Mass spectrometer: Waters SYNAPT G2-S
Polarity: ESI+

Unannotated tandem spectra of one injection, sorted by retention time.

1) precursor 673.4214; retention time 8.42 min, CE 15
673.4207|1.00

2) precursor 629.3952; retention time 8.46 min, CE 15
628.0533|0.01
628.3925|0.01
629.3951|1.00

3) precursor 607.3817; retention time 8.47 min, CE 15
607.3823|1.00
607.7070|0.01

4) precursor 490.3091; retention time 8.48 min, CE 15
86.0975|0.01
104.1079|0.01
184.0731|0.04
490.3097|1.00

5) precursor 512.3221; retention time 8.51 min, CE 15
89.0606|0.01
204.0746|0.01
490.9562|0.01
512.3218|1.00

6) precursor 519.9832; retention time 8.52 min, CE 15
86.0966|0.12
98.9848|0.01
124.9999|0.10
166.0641|0.01
184.0734|1.00
185.0771|0.04
502.3273|0.02
519.9836|0.12

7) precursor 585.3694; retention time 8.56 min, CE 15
585.3693|1.00

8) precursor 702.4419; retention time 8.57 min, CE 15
702.4423|1.00

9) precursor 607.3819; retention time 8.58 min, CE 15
607.0431|0.01
607.3824|1.00
607.6177|0.01
607.7012|0.02
607.7156|0.02
607.7683|0.01

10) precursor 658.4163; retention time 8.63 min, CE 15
658.4162|1.00

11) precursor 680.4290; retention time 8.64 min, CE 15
679.4579|0.03
680.4287|1.00
680.4639|0.01
680.7534|0.08

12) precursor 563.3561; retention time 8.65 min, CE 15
89.0606|0.01
539.9969|0.01
563.3558|1.00

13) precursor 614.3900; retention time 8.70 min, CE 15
498.1485|0.01
557.1631|0.01
558.1652|0.01
614.3903|1.00

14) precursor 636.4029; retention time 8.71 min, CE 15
635.4304|0.01
636.4029|1.00
636.7275|0.16

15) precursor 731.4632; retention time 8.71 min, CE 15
730.4446|0.01
731.4626|1.00

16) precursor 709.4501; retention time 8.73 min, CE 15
709.4500|1.00
709.7629|0.01

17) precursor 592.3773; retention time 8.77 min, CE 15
591.4071|0.01
592.3768|1.00
592.7008|0.12

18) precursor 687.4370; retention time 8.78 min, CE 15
686.0925|0.01
686.4168|0.01
686.4288|0.01
687.4370|1.00

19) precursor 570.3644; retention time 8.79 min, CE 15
570.3642|1.00

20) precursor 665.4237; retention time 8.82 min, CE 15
665.4233|1.00

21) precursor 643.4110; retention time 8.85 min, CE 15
642.0673|0.01
642.4016|0.01
643.1898|0.01
643.4109|1.00

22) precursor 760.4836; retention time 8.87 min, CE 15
759.4711|0.01
760.4837|1.00

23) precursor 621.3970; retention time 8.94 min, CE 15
621.3976|1.00
621.6290|0.01
621.7213|0.01

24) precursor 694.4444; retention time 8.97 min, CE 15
694.0948|0.01
694.4447|1.00
694.7656|0.02

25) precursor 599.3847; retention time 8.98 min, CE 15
597.7021|0.01
597.7138|0.01
599.3849|1.00

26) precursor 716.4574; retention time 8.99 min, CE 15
715.1038|0.01
715.2801|0.01
715.4434|0.01
715.9417|0.01
716.4573|1.00
716.6876|0.01
716.9021|0.01

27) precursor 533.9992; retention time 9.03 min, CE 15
89.0593|0.01
151.1138|0.01
184.0668|0.01
185.9786|0.01
213.1120|0.01
281.0395|0.01
285.1710|0.01
312.7127|0.01
313.1952|0.01
319.1714|0.01
335.2555|0.01
341.7780|0.01
387.2343|0.01
403.7905|0.01
414.2815|0.01
416.2745|0.01
425.1686|0.01
455.9531|0.01
464.8700|0.01
466.2890|0.01
467.4893|0.01
474.2909|0.01
495.3068|0.01
510.7977|0.01
512.0883|0.01
521.6935|0.01
528.2814|0.01
533.9990|1.00

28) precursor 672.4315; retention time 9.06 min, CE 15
671.4093|0.01
672.0699|0.01
672.2079|0.01
672.4315|1.00
672.6645|0.01
672.8265|0.01

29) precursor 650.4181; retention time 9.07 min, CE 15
650.0717|0.02
650.4185|1.00
650.4779|0.01
650.7349|0.01
650.7517|0.01

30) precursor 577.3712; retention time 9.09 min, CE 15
554.3465|0.01
577.3710|1.00

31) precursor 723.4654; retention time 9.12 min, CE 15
723.4647|1.00
723.7852|0.01
723.8403|0.01

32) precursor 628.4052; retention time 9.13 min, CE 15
627.7108|0.01
628.4055|1.00

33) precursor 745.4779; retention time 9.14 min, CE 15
89.0603|0.01
745.4779|1.00

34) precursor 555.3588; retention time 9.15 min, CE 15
534.0021|0.01
553.6846|0.03
555.3575|1.00

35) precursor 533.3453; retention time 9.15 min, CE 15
473.2629|0.01
533.3457|1.00

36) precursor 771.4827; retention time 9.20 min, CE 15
685.3736|0.02
771.4825|1.00

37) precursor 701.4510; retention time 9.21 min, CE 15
89.0595|0.01
133.0863|0.01
701.4515|1.00

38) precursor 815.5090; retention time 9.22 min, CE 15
89.0598|0.01
184.0720|0.01
729.3931|0.01
773.1040|0.01
788.8681|0.01
792.4796|0.01
803.4974|0.01
815.5090|1.00

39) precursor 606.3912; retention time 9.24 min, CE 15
89.0600|0.01
560.3328|0.01
606.3906|1.00

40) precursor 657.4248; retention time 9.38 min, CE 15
87.0430|0.01
89.0594|0.02
133.0856|0.01
387.2347|0.01
403.2317|0.01
593.3511|0.01
607.3732|0.01
611.2177|0.01
611.9360|0.01
616.1755|0.02
617.3739|0.01
632.0515|0.02
636.4052|0.01
639.1119|0.01
639.3873|0.01
639.8940|0.01
640.1464|0.01
640.6220|0.01
642.9819|0.01
643.4068|0.01
644.3853|0.01
655.7438|0.02
657.4249|1.00

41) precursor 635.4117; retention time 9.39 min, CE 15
89.0592|0.01
359.1983|0.01
403.2275|0.01
475.2819|0.01
505.2941|0.01
509.2881|0.01
549.3261|0.01
567.5339|0.01
603.4006|0.01
603.5210|0.01
605.5952|0.01
615.3630|0.01
617.0469|0.01
618.6170|0.01
624.9883|0.01
628.2500|0.01
628.6519|0.01
635.4114|1.00

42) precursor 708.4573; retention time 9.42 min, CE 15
89.0597|0.01
117.0865|0.01
133.0882|0.01
491.2890|0.01
658.9087|0.01
674.2801|0.01
683.4197|0.01
689.4305|0.01
695.0903|0.01
695.2288|0.01
695.4231|0.01
698.0174|0.01
698.4252|0.01
701.5783|0.01
701.7221|0.01
706.6273|0.01
706.8275|0.01
706.8439|0.01
708.4590|1.00

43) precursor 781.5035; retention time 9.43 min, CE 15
89.0591|0.03
133.0860|0.02
199.0938|0.01
257.1366|0.01
403.2261|0.01
660.0336|0.01
662.9028|0.01
691.5453|0.01
724.4542|0.01
742.4607|0.01
743.7986|0.01
749.4658|0.01
750.6594|0.01
754.0632|0.01
754.2963|0.01
758.4275|0.01
767.9671|0.01
768.2695|0.01
768.4808|0.01
768.6725|0.01
771.9701|0.01
781.5052|1.00

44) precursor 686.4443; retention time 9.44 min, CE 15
89.0603|0.02
133.0857|0.01
147.1019|0.01
199.0951|0.01
387.2368|0.01
417.2441|0.01
487.2745|0.01
508.3067|0.01
516.5609|0.01
592.3704|0.01
649.4069|0.01
654.4092|0.01
654.6534|0.01
658.3998|0.01
660.6085|0.01
662.2537|0.01
662.8030|0.01
666.4127|0.01
672.4056|0.01
675.4061|0.01
675.5569|0.01
678.4134|0.01
680.4135|0.01
686.4465|1.00

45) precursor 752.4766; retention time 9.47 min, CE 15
89.0602|0.22
133.0851|0.08
416.2628|0.05
563.3279|0.08
694.4477|0.06
703.2797|0.05
709.6993|0.05
718.6335|0.07
721.2515|0.07
724.4376|0.05
727.0382|0.06
733.4601|0.05
738.8605|0.08
739.4650|0.07
741.6184|0.06
742.4528|0.05
743.7455|0.06
743.9500|0.05
744.2973|0.06
752.4765|1.00

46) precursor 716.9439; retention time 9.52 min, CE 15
89.0603|0.18
103.0760|0.09
133.0865|0.15
227.1256|0.09
315.1750|0.09
359.2066|0.15
403.2260|0.12
535.3180|0.10
549.3343|0.13
573.3496|0.09
608.3696|0.09
665.3983|0.10
690.7574|0.10
696.4222|0.14
701.4141|0.10
709.7234|0.11
715.4407|0.13
716.9427|1.00

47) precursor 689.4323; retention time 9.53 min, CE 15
89.0603|0.08
103.0756|0.04
199.0953|0.06
309.2768|0.04
345.1854|0.04
403.2313|0.05
416.2485|0.04
431.2736|0.03
555.3420|0.04
575.1091|0.07
607.3662|0.05
609.3901|0.03
651.3933|0.05
652.3869|0.04
672.4127|0.06
680.4140|0.04
680.7371|0.04
681.2479|0.06
682.5333|0.05
684.7519|0.03
687.9194|0.05
689.4297|1.00

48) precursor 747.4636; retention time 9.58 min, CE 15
87.0438|0.07
89.0591|0.11
133.0862|0.10
447.2684|0.07
519.3135|0.04
563.3365|0.04
715.4622|0.06
721.2524|0.07
724.4519|0.07
727.4479|0.05
734.7888|0.05
736.2484|0.05
739.2885|0.08
739.3143|0.05
743.7969|0.07
745.9628|0.14
747.4627|1.00

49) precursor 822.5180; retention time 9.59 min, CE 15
89.0600|0.10
133.0846|0.05
629.8986|0.03
676.2631|0.04
680.4070|0.03
737.4805|0.04
759.2651|0.03
768.4810|0.05
782.4882|0.05
785.4833|0.03
788.5132|0.04
791.6879|0.04
797.5041|0.04
809.0968|0.04
809.1118|0.03
809.3018|0.04
810.5090|0.04
812.5162|0.04
812.6744|0.03
820.7076|0.03
821.0114|0.11
822.5128|1.00

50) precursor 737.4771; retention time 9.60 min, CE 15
89.0602|0.13
373.2173|0.04
447.2560|0.04
577.3519|0.03
650.4084|0.03
687.2732|0.03
694.3014|0.03
709.9476|0.03
710.4371|0.03
712.4239|0.03
714.6124|0.03
716.9499|0.03
717.0942|0.04
718.8295|0.04
719.9544|0.03
723.8425|0.03
724.4417|0.08
724.8458|0.06
725.7725|0.03
729.4556|0.04
729.9459|0.03
737.4806|1.00

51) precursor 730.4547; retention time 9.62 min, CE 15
89.0592|0.13
133.0850|0.05
199.0947|0.05
417.2455|0.05
681.0795|0.04
692.8665|0.06
695.4272|0.05
699.9277|0.07
702.4286|0.05
703.4301|0.04
707.4265|0.05
709.7874|0.06
709.9543|0.05
711.2963|0.04
712.2905|0.07
716.4539|0.06
720.2901|0.04
725.7709|0.04
730.4520|1.00
